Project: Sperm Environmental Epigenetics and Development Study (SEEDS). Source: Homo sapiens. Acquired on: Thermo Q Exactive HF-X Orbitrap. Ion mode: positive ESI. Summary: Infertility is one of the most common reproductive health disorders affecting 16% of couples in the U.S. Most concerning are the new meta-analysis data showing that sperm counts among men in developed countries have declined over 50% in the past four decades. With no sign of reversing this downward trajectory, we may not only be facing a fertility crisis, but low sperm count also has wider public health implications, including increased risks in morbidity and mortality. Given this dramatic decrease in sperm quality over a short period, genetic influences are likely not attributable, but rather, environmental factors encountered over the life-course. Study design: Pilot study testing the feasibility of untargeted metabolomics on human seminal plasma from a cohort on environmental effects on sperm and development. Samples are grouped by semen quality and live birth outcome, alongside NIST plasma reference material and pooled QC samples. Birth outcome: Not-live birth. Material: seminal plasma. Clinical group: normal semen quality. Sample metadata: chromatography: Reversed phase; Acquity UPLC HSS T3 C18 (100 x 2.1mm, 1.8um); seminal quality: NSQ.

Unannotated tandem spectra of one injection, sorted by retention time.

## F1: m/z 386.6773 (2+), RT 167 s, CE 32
(72.0809 49)
(84.0444 20)
(84.0808 26)
(129.1024 100)
(134.0450 14)
(181.0609 14)
(239.1507 19)
(240.1338 28)
(262.1396 25)
(337.1505 45)
(355.1611 28)
(372.1875 16)
(373.1720 33)
(390.1995 17)

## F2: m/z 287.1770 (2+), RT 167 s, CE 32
(70.0653 12)
(84.0445 14)
(86.0965 14)
(112.0870 7)
(175.1192 9)
(221.6302 9)
(222.1236 7)
(222.6576 9)
(230.6350 63)
(231.1363 12)
(248.6478 8)
(278.1717 7)
(278.6652 7)
(287.1772 100)

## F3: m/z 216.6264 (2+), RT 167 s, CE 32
(84.0810 38)
(88.0393 26)
(102.0550 28)
(116.0705 40)
(129.1023 35)
(164.5626 43)
(170.9143 47)
(174.9324 25)
(181.0608 84)
(186.9701 60)
(188.9245 32)
(199.0724 40)
(202.9640 100)
(218.1499 41)

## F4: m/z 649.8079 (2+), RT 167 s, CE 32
(110.0714 14)
(169.0956 5)
(215.1040 6)
(381.1413 9)
(532.3177 5)
(542.7602 10)
(543.2712 5)
(585.7635 6)
(640.7976 6)
(641.2949 5)
(647.3246 4)
(649.8102 100)
(784.4054 7)
(1109.9658 5)

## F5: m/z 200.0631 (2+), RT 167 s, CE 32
(55.9344 9)
(85.0285 12)
(86.0964 18)
(98.0960 47)
(128.1077 18)
(144.0661 25)
(154.1593 23)
(154.9437 11)
(155.5587 12)
(164.5633 72)
(173.5685 31)
(183.9122 100)
(201.9231 38)
(217.9552 9)

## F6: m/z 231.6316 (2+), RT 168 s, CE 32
(70.0285 34)
(86.0964 38)
(106.0498 27)
(129.1025 64)
(136.9042 25)
(156.0763 31)
(170.9145 26)
(183.9123 100)
(188.9250 30)
(199.9422 38)
(201.9217 25)
(213.9225 34)
(216.9193 24)
(217.9539 49)

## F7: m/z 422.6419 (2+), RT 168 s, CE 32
(72.0808 34)
(84.0445 78)
(84.0811 68)
(102.0554 41)
(110.0718 61)
(129.1025 51)
(300.6092 19)
(347.1187 42)
(356.1223 19)
(396.1229 20)
(404.6346 78)
(405.1316 31)
(413.6366 100)
(414.1404 37)

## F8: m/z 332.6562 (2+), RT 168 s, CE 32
(70.0652 24)
(84.0444 28)
(84.0812 47)
(102.0551 15)
(110.0712 53)
(129.1023 57)
(134.0447 16)
(176.0823 16)
(221.1042 56)
(249.0978 46)
(266.1394 20)
(306.1252 32)
(332.6571 100)
(416.2130 18)

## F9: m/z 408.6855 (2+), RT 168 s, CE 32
(84.0448 57)
(84.0807 36)
(87.0553 23)
(88.0397 23)
(101.0714 23)
(110.0719 75)
(133.0616 43)
(136.0758 100)
(152.5940 21)
(332.1736 25)
(369.6667 25)
(378.1785 19)
(386.6933 21)
(408.6860 42)

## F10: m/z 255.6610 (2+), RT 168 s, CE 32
(72.0807 24)
(84.0444 85)
(102.0548 37)
(110.0715 79)
(197.4166 26)
(197.7475 32)
(206.1259 60)
(231.5932 29)
(234.7555 36)
(240.4308 100)
(240.7638 31)
(255.6594 41)
(295.6241 41)
(296.1171 24)

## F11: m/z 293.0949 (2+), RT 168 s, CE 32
(84.0444 75)
(102.0548 41)
(183.0604 38)
(205.5709 48)
(206.0636 89)
(220.0599 18)
(228.5738 72)
(229.0717 17)
(261.5796 49)
(262.0744 25)
(264.9636 14)
(270.5851 15)
(284.0900 100)
(284.5863 49)

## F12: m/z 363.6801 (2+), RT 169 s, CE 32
(84.0444 100)
(101.0710 22)
(102.0550 14)
(110.0714 80)
(129.0660 13)
(130.0500 71)
(147.0765 72)
(178.1341 14)
(223.1553 42)
(241.0817 26)
(251.1501 46)
(346.1615 16)
(365.1930 12)
(452.2267 12)

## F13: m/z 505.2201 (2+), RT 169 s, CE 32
(72.0808 23)
(84.0443 36)
(84.0807 35)
(86.0961 22)
(101.0712 35)
(102.0554 25)
(110.0715 100)
(129.1018 56)
(141.0658 40)
(159.0765 63)
(187.0720 35)
(483.2479 84)
(483.7496 57)
(498.9219 18)

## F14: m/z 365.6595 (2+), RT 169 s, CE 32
(70.0289 7)
(70.0652 21)
(84.0446 23)
(87.0554 7)
(110.0714 100)
(111.0743 8)
(116.0704 13)
(130.0491 11)
(147.0759 13)
(178.1342 13)
(223.1554 31)
(224.1576 9)
(251.1504 20)
(290.1618 13)

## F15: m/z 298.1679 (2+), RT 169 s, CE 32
(73.0470 3)
(84.0440 2)
(265.0200 3)
(266.0204 6)
(267.0085 2)
(267.9972 4)
(281.0505 21)
(282.0515 21)
(283.0337 9)
(284.0304 12)
(285.0275 3)
(300.0622 100)
(301.0598 18)

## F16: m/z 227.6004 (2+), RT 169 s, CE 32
(84.0807 7)
(124.0756 11)
(182.1176 19)
(183.9122 100)
(192.9799 10)
(201.9227 31)
(203.9386 10)
(210.9899 18)
(213.9226 19)
(218.6620 8)
(229.9184 9)
(230.0006 18)
(231.0010 9)
(247.0101 10)

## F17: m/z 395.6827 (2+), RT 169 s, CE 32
(72.0809 50)
(84.0445 42)
(84.0809 32)
(102.0551 18)
(129.1025 100)
(181.0620 20)
(227.0672 22)
(239.1517 21)
(240.1328 30)
(262.1390 34)
(337.1511 32)
(355.1619 36)
(373.1727 39)
(390.1991 22)

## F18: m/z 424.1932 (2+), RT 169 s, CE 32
(72.0809 32)
(84.0445 27)
(84.0810 20)
(102.0550 38)
(110.0716 23)
(124.0404 19)
(129.1024 56)
(141.0660 72)
(152.0821 24)
(159.0764 100)
(187.0715 62)
(240.1341 23)
(262.1386 26)
(661.3116 37)

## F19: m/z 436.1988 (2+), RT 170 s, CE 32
(72.0807 6)
(110.0713 81)
(187.1080 16)
(312.1653 8)
(369.6795 32)
(370.1822 10)
(378.6849 17)
(383.6780 14)
(392.6846 8)
(427.1939 17)
(427.6934 8)
(436.1983 100)
(601.2990 6)
(629.2890 9)

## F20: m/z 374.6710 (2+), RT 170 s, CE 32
(110.0714 100)
(138.0665 6)
(178.1339 10)
(223.1553 25)
(242.0753 3)
(251.1504 16)
(355.1608 5)
(366.1584 4)
(370.1333 8)
(374.6709 78)
(483.2173 5)
(498.1920 27)
(499.1932 3)
(611.2751 17)

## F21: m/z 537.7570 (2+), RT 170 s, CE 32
(84.0445 10)
(84.0808 24)
(102.0550 9)
(110.0966 9)
(128.0709 12)
(129.1023 44)
(130.0503 12)
(147.0766 15)
(234.1084 14)
(257.1135 15)
(506.7578 17)
(507.2558 11)
(515.7624 100)
(516.2634 47)

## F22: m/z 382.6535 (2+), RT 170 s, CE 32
(72.0810 13)
(84.0444 28)
(88.0393 13)
(110.0714 100)
(209.1400 15)
(216.5878 12)
(280.6161 18)
(295.6211 27)
(296.1185 17)
(309.6178 13)
(318.6235 20)
(360.1427 34)
(374.1413 24)
(382.6535 88)

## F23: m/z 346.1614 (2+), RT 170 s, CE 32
(84.0445 65)
(86.0965 14)
(110.0714 100)
(130.0501 28)
(178.1328 13)
(203.6136 21)
(223.1551 39)
(241.0816 35)
(251.1499 44)
(290.1613 13)
(310.1025 23)
(337.6490 18)
(346.1621 26)
(365.1932 15)

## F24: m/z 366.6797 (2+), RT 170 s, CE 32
(70.0289 37)
(70.0652 62)
(72.0808 34)
(84.0444 57)
(102.0549 44)
(110.0715 63)
(116.0708 54)
(129.1023 45)
(141.0660 83)
(159.0764 100)
(187.0708 58)
(258.1458 36)
(307.1656 57)
(546.2919 50)

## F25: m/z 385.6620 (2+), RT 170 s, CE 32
(84.0442 8)
(110.0716 18)
(129.1026 4)
(239.1501 9)
(256.1748 5)
(302.8036 5)
(357.2230 4)
(362.6345 7)
(376.6298 7)
(377.1414 7)
(385.6611 100)
(492.2135 6)
(620.2817 5)
(748.3298 10)

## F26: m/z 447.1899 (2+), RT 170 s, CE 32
(84.0445 5)
(102.0554 6)
(110.0716 14)
(128.0326 7)
(187.1072 7)
(265.0913 3)
(389.6739 14)
(390.1797 5)
(394.6653 8)
(403.6708 3)
(438.1830 5)
(438.6792 5)
(447.1901 100)
(871.3998 3)

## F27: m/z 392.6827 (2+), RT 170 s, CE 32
(70.0649 6)
(72.0808 11)
(84.0445 12)
(88.0393 6)
(110.0715 83)
(112.0871 6)
(129.1030 6)
(156.0768 49)
(187.1076 18)
(335.1692 30)
(335.6731 7)
(369.6808 7)
(392.6838 100)
(629.2880 7)

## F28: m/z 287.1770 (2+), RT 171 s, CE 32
(70.0651 10)
(84.0444 15)
(86.0966 13)
(102.0550 7)
(175.1191 8)
(221.6298 10)
(222.1234 5)
(222.6572 9)
(230.6355 57)
(231.1348 11)
(248.6497 6)
(278.1717 7)
(278.6666 6)
(287.1771 100)

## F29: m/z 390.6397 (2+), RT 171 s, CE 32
(84.0451 11)
(110.0716 18)
(112.0506 100)
(129.1026 18)
(149.0222 12)
(196.0632 7)
(244.0923 8)
(288.6025 14)
(294.6044 7)
(302.6003 9)
(303.6075 9)
(339.1263 17)
(373.1751 8)
(390.6417 8)

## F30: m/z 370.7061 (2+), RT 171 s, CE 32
(84.0812 14)
(86.0965 35)
(87.0554 13)
(110.0715 100)
(129.1025 28)
(155.0929 19)
(249.0980 14)
(266.1245 25)
(296.6469 10)
(305.1533 9)
(305.6524 9)
(314.1635 14)
(362.1948 11)
(370.7066 86)

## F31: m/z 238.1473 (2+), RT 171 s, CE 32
(56.0497 12)
(74.0601 51)
(84.0444 27)
(84.0809 37)
(86.0965 100)
(87.0558 8)
(129.1023 55)
(132.1015 14)
(206.6328 8)
(208.1087 8)
(212.1400 13)
(230.1504 26)
(344.1929 22)
(374.2386 19)

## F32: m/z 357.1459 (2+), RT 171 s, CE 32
(70.0290 16)
(70.0652 100)
(84.0807 7)
(88.0396 9)
(110.0718 8)
(112.0872 7)
(116.0707 61)
(255.1095 11)
(272.1364 8)
(386.1952 9)
(387.1610 13)
(484.1780 6)
(598.2244 7)
(599.2053 17)

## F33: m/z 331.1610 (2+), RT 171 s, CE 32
(70.0652 22)
(72.0809 58)
(84.0445 84)
(102.0551 69)
(112.0873 22)
(129.1023 49)
(130.0501 30)
(148.0598 21)
(183.1129 100)
(367.2104 35)
(397.1827 29)
(433.2072 19)
(468.2568 18)
(496.2505 35)

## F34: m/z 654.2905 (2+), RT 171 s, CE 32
(110.0714 67)
(164.1184 13)
(175.1195 4)
(209.1399 31)
(237.1351 18)
(253.0949 5)
(334.1543 4)
(404.2246 9)
(645.7858 4)
(654.2903 100)
(656.3097 11)
(956.4074 5)
(1071.4528 14)
(1072.4486 4)

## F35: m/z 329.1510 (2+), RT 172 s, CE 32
(60.0447 33)
(70.0291 16)
(84.0444 36)
(84.0807 36)
(86.0968 17)
(88.0394 9)
(98.9849 12)
(106.0508 13)
(110.0714 100)
(129.1016 41)
(262.6336 15)
(320.1475 15)
(387.1981 12)
(415.1919 11)

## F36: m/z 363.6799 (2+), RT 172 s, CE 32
(84.0444 100)
(101.0709 26)
(110.0711 80)
(129.0665 18)
(130.0499 69)
(147.0768 86)
(178.1360 21)
(223.1568 48)
(241.0797 30)
(251.1493 57)
(290.1647 14)
(346.1565 14)
(452.2290 16)
(534.8858 15)

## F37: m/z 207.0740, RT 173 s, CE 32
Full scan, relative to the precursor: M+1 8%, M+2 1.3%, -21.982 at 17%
(84.9595 4)
(100.9906 2)
(104.1066 4)
(128.9859 2)
(146.9680 2)
(146.9961 3)
(165.0075 5)
(174.9910 3)
(178.9579 2)
(179.0224 2)
(189.0082 2)
(192.9690 2)
(193.0040 2)
(207.0738 100)

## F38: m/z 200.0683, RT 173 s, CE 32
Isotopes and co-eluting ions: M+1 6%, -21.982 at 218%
(156.0786 100)
(183.9123 4)
(200.0681 37)

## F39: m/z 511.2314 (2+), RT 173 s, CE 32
(112.0870 5)
(125.0715 6)
(143.0818 5)
(173.0923 12)
(175.1193 14)
(183.0770 5)
(201.0865 4)
(331.2171 4)
(432.7128 5)
(474.2313 35)
(474.7325 14)
(480.2302 4)
(489.2366 100)
(489.7378 43)

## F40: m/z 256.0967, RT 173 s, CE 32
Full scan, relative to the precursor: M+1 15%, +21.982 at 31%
(64.0198 1)
(64.0275 1)
(84.0446 1)
(110.0716 1)
(125.0709 1)
(183.9129 1)
(196.9207 1)
(228.0659 1)
(240.0869 2)
(256.0969 100)

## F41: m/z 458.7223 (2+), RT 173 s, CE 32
(70.0653 100)
(72.0811 20)
(84.0444 14)
(84.0809 29)
(101.0713 10)
(110.0717 16)
(129.1024 71)
(159.0761 17)
(187.0714 13)
(240.1347 16)
(262.1392 14)
(458.7228 100)
(527.2514 9)
(655.3017 10)

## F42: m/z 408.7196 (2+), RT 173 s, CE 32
(84.0445 13)
(86.0964 11)
(102.0550 8)
(133.0607 6)
(286.1519 7)
(335.6843 8)
(344.1987 7)
(351.6979 16)
(364.2136 7)
(391.2009 7)
(391.6983 6)
(400.2068 60)
(400.7069 19)
(408.7198 100)

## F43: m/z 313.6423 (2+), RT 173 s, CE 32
(70.0288 14)
(84.0809 21)
(91.0542 11)
(129.1024 100)
(136.0758 84)
(186.1239 13)
(233.0921 23)
(234.0767 9)
(243.1445 10)
(251.1027 82)
(252.1043 9)
(299.0616 41)
(300.0640 13)
(348.1876 47)

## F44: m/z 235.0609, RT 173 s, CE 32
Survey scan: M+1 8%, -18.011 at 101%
(90.0311 2)
(102.0544 4)
(102.8710 2)
(114.0391 2)
(170.9958 3)
(189.0089 3)
(216.9936 2)
(217.0504 4)
(235.0609 100)

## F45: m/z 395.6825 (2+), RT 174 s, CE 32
(72.0809 65)
(84.0445 44)
(84.0809 31)
(102.0550 20)
(129.1024 100)
(181.0614 20)
(239.1499 20)
(240.1346 33)
(262.1396 33)
(337.1510 32)
(355.1614 48)
(372.1883 21)
(373.1723 45)
(390.1987 21)

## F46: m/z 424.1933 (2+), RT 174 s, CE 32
(72.0810 30)
(84.0445 27)
(84.0808 19)
(102.0552 33)
(124.0394 21)
(129.1023 51)
(141.0661 67)
(159.0767 100)
(187.0716 62)
(239.1514 16)
(240.1346 25)
(262.1389 31)
(373.1754 16)
(661.3172 37)

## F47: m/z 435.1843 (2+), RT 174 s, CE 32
(84.0444 11)
(84.0806 11)
(102.0550 18)
(124.0397 11)
(129.1021 21)
(141.0662 36)
(159.0765 45)
(187.0714 20)
(324.0778 21)
(342.1544 11)
(435.1825 100)
(546.2836 10)
(568.2798 10)
(683.2958 17)

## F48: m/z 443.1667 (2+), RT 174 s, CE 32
(102.0549 9)
(141.0660 13)
(159.0766 13)
(187.0714 9)
(226.1029 15)
(283.6162 19)
(284.1093 9)
(292.6218 16)
(350.1349 33)
(350.6343 7)
(376.6479 14)
(385.6529 13)
(434.1627 8)
(443.1665 100)

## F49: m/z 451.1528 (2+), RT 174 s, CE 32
(84.0444 24)
(84.0809 38)
(102.0552 33)
(124.0392 18)
(129.1027 26)
(141.0663 48)
(159.0762 53)
(187.0715 47)
(291.6016 14)
(358.1197 34)
(384.6369 28)
(442.1473 28)
(442.6414 14)
(451.1529 100)

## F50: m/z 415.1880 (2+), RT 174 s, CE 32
(72.0809 51)
(84.0445 44)
(84.0809 48)
(102.0551 20)
(110.0714 68)
(129.1023 100)
(141.0658 29)
(159.0766 35)
(187.0718 25)
(240.1348 28)
(262.1394 30)
(373.1720 28)
(406.6770 24)
(415.1878 47)

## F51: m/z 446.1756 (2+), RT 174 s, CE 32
(84.0444 6)
(84.0805 6)
(86.0959 5)
(110.0715 13)
(209.0547 6)
(324.0804 18)
(324.1650 11)
(388.6616 5)
(435.2322 14)
(436.1658 7)
(446.1751 100)
(568.2690 22)
(683.2961 10)
(869.3561 12)

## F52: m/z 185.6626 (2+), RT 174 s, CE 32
(84.0446 31)
(85.0285 42)
(85.0764 12)
(112.1122 61)
(126.0551 100)
(129.1389 17)
(138.0557 11)
(144.0658 20)
(144.9978 15)
(158.1182 48)
(168.0672 10)
(170.9971 10)
(171.9973 11)
(203.9393 10)

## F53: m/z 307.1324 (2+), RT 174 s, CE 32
(84.0456 21)
(85.0278 17)
(86.0960 32)
(88.0387 21)
(110.0715 56)
(156.0768 70)
(156.1023 21)
(201.1241 100)
(216.5792 15)
(385.1469 32)

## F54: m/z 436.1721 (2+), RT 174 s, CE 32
(84.0443 30)
(84.0810 27)
(102.0550 41)
(110.0715 81)
(124.0395 31)
(129.1024 35)
(141.0659 75)
(159.0766 100)
(160.0796 23)
(187.0727 45)
(324.0803 33)
(342.6547 24)
(427.1809 26)
(684.2993 35)

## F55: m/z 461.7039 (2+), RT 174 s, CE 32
(72.0807 54)
(84.0442 47)
(84.0809 63)
(110.0713 58)
(123.0525 40)
(129.1022 100)
(337.1512 44)
(355.1583 55)
(395.6194 33)
(410.1263 45)
(419.1321 37)
(428.1379 61)
(451.1805 46)
(468.2116 35)

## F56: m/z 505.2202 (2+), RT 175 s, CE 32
(72.0809 100)
(84.0441 13)
(84.0806 18)
(110.0715 67)
(129.1025 24)
(141.0663 11)
(159.0769 28)
(187.0706 12)
(472.2191 11)
(483.7436 34)
(614.7897 13)
(650.2997 14)
(707.8206 56)
(708.3162 37)

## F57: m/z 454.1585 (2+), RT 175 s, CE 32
(84.0441 10)
(84.0807 25)
(98.0959 8)
(110.0714 30)
(112.1117 11)
(129.1031 14)
(129.1394 15)
(159.0777 12)
(387.6331 10)
(396.6428 13)
(397.1436 8)
(435.3303 10)
(445.1502 15)
(454.1545 100)

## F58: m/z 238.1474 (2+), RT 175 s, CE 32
(56.0494 12)
(74.0602 49)
(84.0445 39)
(84.0808 39)
(86.0964 100)
(129.1023 65)
(132.1006 14)
(212.1389 11)
(215.6372 10)
(224.0647 23)
(226.1183 10)
(230.1502 25)
(344.1951 20)
(374.2419 16)

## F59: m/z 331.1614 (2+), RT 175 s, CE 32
(70.0289 42)
(70.0653 24)
(72.0809 83)
(84.0445 63)
(84.0807 26)
(102.0554 45)
(129.1023 100)
(145.0604 25)
(183.1130 67)
(226.1186 42)
(240.1351 26)
(262.1391 23)
(367.2051 26)
(373.1726 32)

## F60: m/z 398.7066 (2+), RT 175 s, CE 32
(84.0445 4)
(86.0966 5)
(110.0714 100)
(112.0874 4)
(130.0500 5)
(147.0764 6)
(155.0929 8)
(255.1088 4)
(266.1246 4)
(269.1303 4)
(381.1885 7)
(398.7068 69)
(531.2905 7)
(659.3487 9)

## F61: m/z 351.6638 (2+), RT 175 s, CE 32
(84.0445 78)
(84.0806 17)
(101.0713 27)
(102.0547 20)
(110.0716 72)
(130.0500 45)
(136.0759 100)
(147.0770 51)
(195.1162 22)
(304.1752 17)
(321.1557 36)
(329.6710 31)
(332.1721 45)
(351.6661 19)

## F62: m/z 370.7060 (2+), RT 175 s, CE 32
(84.0809 23)
(85.0761 15)
(86.0966 28)
(110.0714 100)
(112.1122 27)
(129.1031 27)
(129.1384 33)
(155.0932 18)
(213.2072 18)
(242.1871 37)
(249.1002 13)
(266.1252 15)
(314.1645 15)
(370.7057 79)

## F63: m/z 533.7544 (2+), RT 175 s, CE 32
(84.0444 100)
(84.0807 66)
(101.0713 92)
(106.0498 59)
(110.0717 43)
(116.0705 48)
(129.1023 98)
(143.0826 30)
(161.0933 49)
(175.0718 32)
(189.0877 49)
(193.0826 76)
(216.0992 31)
(874.4402 29)

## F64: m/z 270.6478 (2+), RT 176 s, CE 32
(70.0653 13)
(84.0444 100)
(86.0964 10)
(102.0550 9)
(110.0714 64)
(112.0870 10)
(156.0769 48)
(253.4574 40)
(259.4611 7)
(268.1405 11)
(268.6502 17)
(301.1643 7)
(324.1662 40)
(333.1711 8)

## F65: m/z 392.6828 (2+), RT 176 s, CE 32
(70.0652 8)
(72.0807 12)
(84.0443 9)
(110.0715 82)
(112.0872 7)
(149.0223 6)
(156.0769 42)
(187.1068 19)
(239.1513 6)
(335.1692 31)
(335.6740 8)
(369.6785 6)
(392.6834 100)
(486.2648 6)

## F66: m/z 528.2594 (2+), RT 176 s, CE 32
(84.0448 35)
(84.0811 28)
(101.0715 30)
(110.0717 60)
(129.1026 38)
(130.0505 24)
(147.0773 25)
(240.1403 17)
(505.7155 30)
(519.2546 34)
(519.7622 18)
(528.2602 100)
(556.2831 20)
(780.8298 21)

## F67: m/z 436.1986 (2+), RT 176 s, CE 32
(72.0804 11)
(84.0446 14)
(102.0548 11)
(110.0715 100)
(129.1029 12)
(141.0652 17)
(159.0774 16)
(187.1074 14)
(369.6811 27)
(370.1823 11)
(378.6811 12)
(383.6759 17)
(427.1917 19)
(436.1968 84)

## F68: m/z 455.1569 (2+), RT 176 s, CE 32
(78.0725 34)
(84.0443 78)
(84.0807 100)
(110.0709 88)
(127.8310 29)
(129.1027 80)
(129.1374 38)
(147.6520 32)
(455.1505 35)
(840.7263 42)

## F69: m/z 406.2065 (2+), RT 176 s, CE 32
(70.0653 9)
(84.0444 24)
(86.0964 16)
(102.0552 10)
(110.0714 94)
(112.0870 10)
(156.0769 94)
(397.1992 46)
(397.7001 14)
(406.2068 100)
(415.1936 13)
(543.2552 9)
(628.3412 9)
(656.3370 10)

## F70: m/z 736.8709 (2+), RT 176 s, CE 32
(102.0551 6)
(129.1024 30)
(130.0501 3)
(147.0767 3)
(240.1351 7)
(275.1715 4)
(652.2941 3)
(663.8365 7)
(664.3387 3)
(670.3051 3)
(675.3798 2)
(728.3677 4)
(736.8746 100)
(874.4747 2)

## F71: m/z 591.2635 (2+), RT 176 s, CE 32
(84.0446 67)
(84.0811 63)
(89.7202 43)
(110.0715 71)
(129.1021 100)
(138.3560 42)

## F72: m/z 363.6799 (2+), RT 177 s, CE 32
(70.0650 17)
(84.0445 100)
(86.0967 15)
(101.0699 19)
(110.0714 79)
(129.0651 17)
(130.0497 63)
(143.1189 12)
(147.0773 61)
(223.1553 33)
(241.0806 30)
(251.1507 39)
(310.1054 12)
(346.1620 14)

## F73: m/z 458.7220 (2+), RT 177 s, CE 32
(70.0652 84)
(72.0811 14)
(84.0446 15)
(84.0808 24)
(101.0712 8)
(110.0718 14)
(129.1022 63)
(159.0762 7)
(187.0712 8)
(240.1358 14)
(262.1408 12)
(458.7238 100)
(655.3056 7)
(661.3168 7)

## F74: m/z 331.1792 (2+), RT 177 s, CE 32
(84.0809 9)
(86.0965 59)
(129.1024 31)
(143.1180 100)
(144.1211 6)
(171.1128 15)
(216.1340 13)
(241.0828 7)
(258.1071 14)
(276.1180 6)
(322.1732 6)
(345.1768 9)
(491.2465 33)
(492.2463 7)

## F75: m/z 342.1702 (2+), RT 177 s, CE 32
(84.0446 13)
(84.0806 22)
(86.0965 34)
(110.0715 29)
(129.1024 91)
(143.1180 68)
(156.0770 27)
(171.1131 18)
(216.1344 41)
(342.1723 100)
(513.2285 27)
(515.2785 15)
(661.3494 31)
(662.3564 9)

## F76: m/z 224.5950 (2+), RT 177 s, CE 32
(107.0492 31)
(110.0353 12)
(110.0714 36)
(121.0646 13)
(136.0758 56)
(170.0764 50)
(176.0817 38)
(193.0791 13)
(208.0334 19)
(219.0874 13)
(227.0414 100)
(228.0216 16)
(229.0034 13)
(279.1095 15)

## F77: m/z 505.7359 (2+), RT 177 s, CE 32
(72.0806 26)
(84.0445 30)
(84.0810 22)
(102.0548 14)
(110.0720 44)
(120.0802 17)
(129.1022 32)
(141.0655 26)
(159.0760 50)
(187.0715 21)
(483.7417 100)
(484.2427 43)
(500.2464 19)
(505.7380 21)

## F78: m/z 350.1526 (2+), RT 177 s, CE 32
(84.0446 13)
(197.5920 14)
(203.5916 12)
(212.5974 28)
(309.6297 7)
(318.6380 18)
(319.1324 8)
(327.6427 18)
(332.6337 10)
(341.1482 15)
(341.6406 36)
(342.1379 9)
(350.1529 100)
(394.1751 11)

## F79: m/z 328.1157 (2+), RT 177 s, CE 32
(84.0443 39)
(84.0806 42)
(102.0549 13)
(110.0713 23)
(129.1024 20)
(242.0733 15)
(297.0947 28)
(297.5884 73)
(298.0898 25)
(306.1021 42)
(310.5981 31)
(319.1099 29)
(319.6015 73)
(328.1117 100)

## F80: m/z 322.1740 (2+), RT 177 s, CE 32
(84.0446 35)
(84.0809 15)
(86.0965 100)
(102.0550 17)
(129.1024 20)
(130.0500 25)
(143.1180 32)
(147.0761 11)
(196.1080 13)
(198.1236 8)
(226.1180 14)
(299.6640 8)
(313.6602 9)
(501.2285 11)

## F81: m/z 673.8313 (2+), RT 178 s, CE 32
(101.0697 4)
(110.0714 4)
(129.1026 18)
(131.0821 17)
(147.0757 6)
(186.1253 6)
(214.1193 6)
(234.1084 4)
(242.1133 15)
(419.2238 3)
(658.8011 4)
(665.3242 5)
(673.8335 100)
(1105.5043 4)

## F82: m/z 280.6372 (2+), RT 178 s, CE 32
(70.0652 7)
(86.0967 3)
(104.1066 2)
(110.0714 22)
(173.1285 4)
(175.1182 3)
(221.0192 4)
(265.0200 7)
(266.9988 6)
(278.1361 2)
(283.0303 15)
(299.0616 100)
(362.1827 4)

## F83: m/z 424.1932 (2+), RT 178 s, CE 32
(72.0809 33)
(84.0444 28)
(84.0809 28)
(102.0551 36)
(124.0394 23)
(129.1023 76)
(141.0661 74)
(159.0766 100)
(187.0716 72)
(239.1503 20)
(240.1344 28)
(262.1400 35)
(373.1720 21)
(661.3159 30)

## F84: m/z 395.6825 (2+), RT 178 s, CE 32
(72.0808 58)
(84.0445 50)
(84.0807 29)
(102.0548 23)
(129.1023 100)
(181.0607 24)
(227.0667 25)
(239.1510 24)
(240.1342 34)
(262.1394 36)
(337.1504 36)
(355.1609 40)
(373.1721 44)
(390.2010 23)

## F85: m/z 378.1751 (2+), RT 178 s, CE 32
(70.0653 100)
(87.0554 14)
(88.0398 9)
(96.0439 10)
(98.0234 11)
(113.0711 27)
(116.0707 63)
(141.0659 21)
(196.0635 10)
(255.1072 11)
(348.1400 14)
(386.2096 9)
(501.2458 16)
(581.2120 10)

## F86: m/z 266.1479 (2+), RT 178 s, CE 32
(70.0654 8)
(84.0445 73)
(86.0965 45)
(88.0395 10)
(102.0550 25)
(130.0501 91)
(147.0765 31)
(213.0867 10)
(255.1088 100)
(256.1103 8)
(272.1355 72)
(357.2247 19)
(385.2189 25)
(402.2456 12)

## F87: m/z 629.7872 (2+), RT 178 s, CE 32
(101.0712 7)
(129.1024 24)
(157.0974 11)
(185.0922 9)
(186.1240 9)
(204.1347 5)
(261.1570 5)
(370.2124 5)
(428.1793 7)
(445.2397 12)
(532.2708 5)
(621.2759 7)
(629.7874 100)
(703.3407 5)

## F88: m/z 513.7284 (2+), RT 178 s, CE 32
(84.0446 15)
(84.0809 26)
(110.0730 32)
(128.0704 9)
(129.1024 44)
(155.0816 12)
(173.0922 23)
(218.1495 11)
(284.1235 15)
(447.2107 12)
(482.7304 19)
(483.2250 17)
(491.7336 100)
(492.2351 40)

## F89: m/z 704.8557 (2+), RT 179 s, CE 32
(110.0715 6)
(155.1180 3)
(183.1131 4)
(200.1395 12)
(228.1343 4)
(431.2733 5)
(568.3385 4)
(591.2911 3)
(696.3541 8)
(696.8354 3)
(704.8578 100)
(824.4521 4)
(939.4807 3)
(1181.5835 3)

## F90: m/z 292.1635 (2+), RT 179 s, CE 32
(70.0290 43)
(84.0805 33)
(86.0966 28)
(110.0714 100)
(129.1028 22)
(130.0854 17)
(147.1132 17)
(156.0778 25)
(159.0769 73)
(234.6501 33)
(251.1502 39)
(283.6533 27)
(284.1700 27)
(397.2575 22)

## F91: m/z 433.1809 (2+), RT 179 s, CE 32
(70.0654 17)
(84.0447 20)
(86.0965 100)
(110.0717 18)
(133.0609 20)
(217.0828 9)
(244.0934 11)
(431.2754 10)
(525.7634 9)
(534.2657 14)
(591.7859 49)
(592.2853 27)
(592.7855 10)
(621.2851 13)
